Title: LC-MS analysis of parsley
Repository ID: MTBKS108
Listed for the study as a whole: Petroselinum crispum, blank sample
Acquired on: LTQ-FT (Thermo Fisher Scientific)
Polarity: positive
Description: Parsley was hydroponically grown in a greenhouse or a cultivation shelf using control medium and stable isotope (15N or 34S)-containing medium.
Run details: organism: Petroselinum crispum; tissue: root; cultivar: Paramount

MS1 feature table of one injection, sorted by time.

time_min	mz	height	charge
82.82	1382.1382	3.3e4	-
82.82	562.0730	3.2e4	-
82.85	750.2047	5.0e4	-
82.85	748.6435	3.9e4	-
82.85	327.2711	3.9e4	-
82.85	789.8241	3.8e4	-
82.85	1382.1574	3.4e4	-
82.87	614.3149	7.1e4	-
82.87	552.8878	6.1e4	-
82.87	677.0224	3.4e4	-
82.87	394.9239	3.3e4	-
82.89	685.5330	1.1e5	1
82.89	552.8717	4.8e4	-
82.89	425.2968	2.8e4	-
82.91	552.8797	6.8e4	-
82.91	394.9176	3.5e4	-
82.94	691.0928	6.4e4	-
82.94	341.2503	3.2e4	-
82.96	614.3376	6.2e4	-
82.96	843.0972	5.0e4	-
82.96	1120.6115	4.6e4	-
82.96	356.2218	4.5e4	1
82.96	327.2711	4.0e4	1
82.96	789.8548	3.6e4	-
82.96	552.8986	3.0e4	-
82.96	394.9339	2.8e4	-
83.00	502.6215	4.0e4	-
83.00	745.4896	3.3e4	1
83.05	327.2712	3.3e4	-
83.07	614.2951	6.7e4	-
83.07	552.8645	5.8e4	-
83.07	691.0792	5.5e4	-
83.07	502.6067	3.9e4	-
83.07	394.9075	3.1e4	-
83.10	614.2842	5.1e4	-
83.10	691.0683	4.4e4	-
83.12	832.6249	1.3e5	1
83.14	522.3464	8.8e4	1
83.14	1125.8717	3.5e4	-
83.17	598.3171	5.4e4	1
83.17	241.1580	3.5e4	-
83.17	341.2504	3.1e4	-
83.27	241.1587	4.5e4	1
83.27	552.8727	4.4e4	-
83.27	520.3522	3.5e4	-
83.29	301.1797	6.2e4	1
83.29	614.2890	4.6e4	-
83.29	691.0713	4.1e4	-
83.32	691.1021	4.9e4	-
83.35	403.2090	2.9e4	1
83.43	614.2950	4.8e4	-
83.43	691.0784	3.9e4	-
83.43	398.2537	3.7e4	1
83.49	614.3072	5.3e4	-
83.49	344.2219	3.6e4	1
83.52	939.3228	1.1e5	1
83.55	552.8714	3.1e4	-
83.64	614.3235	3.1e4	-
83.66	552.8872	3.5e4	-
83.69	614.3139	4.0e4	-
83.69	341.2505	2.8e4	-
83.74	503.1699	3.9e4	1
83.76	329.2221	1.1e5	1
83.76	614.2939	3.6e4	-
83.76	691.0781	3.2e4	-
83.81	454.2841	3.4e4	1
83.81	552.8679	3.3e4	-
83.86	907.5788	6.1e4	1
83.91	614.3042	3.6e4	-
83.91	691.0896	3.1e4	-
83.91	552.8757	3.0e4	-
84.00	975.5687	2.8e4	1
84.11	337.2735	2.9e4	1
84.37	614.3122	2.9e4	-
84.43	327.2713	3.1e4	-
84.43	691.1040	2.8e4	-
84.47	614.3217	3.2e4	-
84.56	625.2066	5.5e4	1
84.59	327.2712	3.1e4	-
84.59	552.9061	2.9e4	-
84.68	614.3415	3.5e4	-
84.68	691.1346	2.9e4	-
84.71	480.3083	5.1e4	-
84.74	689.4997	1.2e5	1
84.80	614.2994	3.1e4	-
84.83	614.3284	3.7e4	-
84.91	614.3127	3.2e4	-
84.94	343.2376	3.4e4	-
84.94	327.2712	3.2e4	-
85.10	614.3377	3.8e4	-
85.16	645.4362	4.5e4	1
85.16	691.0980	3.4e4	-
85.16	552.8824	3.1e4	-
85.19	343.2309	4.6e4	-
85.22	502.6345	3.6e4	-
85.25	614.3270	6.7e4	-
85.25	789.8380	3.2e4	-
85.25	394.9273	2.8e4	-
85.30	552.8896	5.7e4	-
85.30	691.1084	5.4e4	-
85.30	502.6284	3.6e4	-
85.30	707.4510	3.6e4	1
85.30	875.5585	3.3e4	2
85.33	343.2313	8.4e4	1
85.33	712.4285	3.7e4	2
85.33	1382.1679	3.4e4	-
85.33	284.2007	3.3e4	-
85.33	701.4635	3.2e4	1
85.33	614.3084	3.1e4	-
85.33	552.8779	3.0e4	-
85.36	1046.6744	5.6e4	2
85.36	691.0983	3.7e4	-
85.36	359.2328	3.6e4	-
85.36	704.4421	3.0e4	2
85.39	614.3353	6.2e4	-
85.39	344.2347	3.8e4	1
85.39	343.2252	3.4e4	-
85.39	502.6476	2.8e4	-
85.42	552.9001	5.8e4	-
85.42	502.6405	3.5e4	-
85.57	655.5228	4.4e4	-
85.60	614.3518	4.5e4	-
85.60	691.1418	4.0e4	-
85.60	552.9172	3.6e4	-
85.68	552.9046	4.6e4	-
85.73	451.2839	1.1e5	1
85.73	691.0986	3.9e4	-
85.76	614.3125	4.5e4	-
85.76	552.8804	3.4e4	-
85.79	433.2735	2.9e4	1
85.82	233.0441	5.1e4	-
85.87	499.3262	5.5e4	1
85.87	552.8942	4.2e4	-
85.89	552.9086	3.8e4	-
85.89	517.3368	3.5e4	-
85.91	534.3634	1.2e5	1
85.91	691.1284	4.9e4	-
85.91	539.3187	4.5e4	1
85.94	355.2841	3.1e4	-
85.96	614.3305	5.3e4	-
85.96	502.6393	2.9e4	-
85.99	614.3394	5.3e4	-
86.01	234.0473	5.4e4	-
86.01	502.6247	3.2e4	-
86.06	614.2984	5.4e4	-
86.06	789.8049	2.8e4	-
86.08	620.6814	3.7e4	-
86.08	1127.6370	3.4e4	-
86.11	480.3081	5.5e4	-
86.11	618.2328	4.7e4	-
86.11	628.1659	4.2e4	2
86.13	601.2064	6.4e4	1
86.13	552.8588	3.4e4	-
86.15	620.1799	5.3e4	1
86.15	691.1052	5.2e4	-
86.15	614.3165	5.0e4	-
86.15	552.8868	5.0e4	-
86.15	552.8750	3.3e4	-
86.15	789.8313	3.2e4	-
86.17	563.2272	3.8e4	-
86.20	580.2537	4.0e4	1
86.25	614.3313	3.9e4	-
86.27	614.3247	3.8e4	-
86.27	691.1149	3.6e4	-
86.32	552.8984	3.7e4	-
86.32	327.2711	3.1e4	-
86.40	614.3397	3.7e4	-
86.40	552.9039	3.2e4	-
86.40	691.1269	3.0e4	-
86.63	614.3180	3.3e4	-
86.63	552.8900	2.9e4	-
86.70	203.0335	2.9e4	-
86.76	327.2712	3.5e4	-
86.81	691.0876	4.7e4	-
86.84	614.2929	3.0e4	-
86.89	284.2005	8.2e4	1
86.89	502.6418	4.9e4	-
86.92	585.2132	3.4e4	2
86.94	789.8243	6.6e4	-
86.94	496.3393	4.0e4	-
86.96	204.0371	5.9e4	-
86.96	673.4878	3.4e4	-
86.98	272.0995	1.3e5	-
86.98	824.5459	4.2e4	-
86.98	587.4201	3.4e4	-
86.98	471.2673	2.8e4	-
87.01	502.6290	1.3e5	-
87.01	560.1593	1.1e5	-
87.01	425.3028	7.6e4	-
87.01	691.0648	3.2e4	-
87.03	546.3849	6.6e4	-
87.03	695.2048	6.1e4	2
87.03	1092.8430	5.9e4	-
87.03	327.2711	3.5e4	-
87.03	203.0314	3.2e4	-
87.03	605.4316	3.2e4	-
87.03	203.0297	3.1e4	-
87.05	204.0373	1.2e5	-
87.05	509.3599	6.2e4	-
87.05	771.5437	6.2e4	-
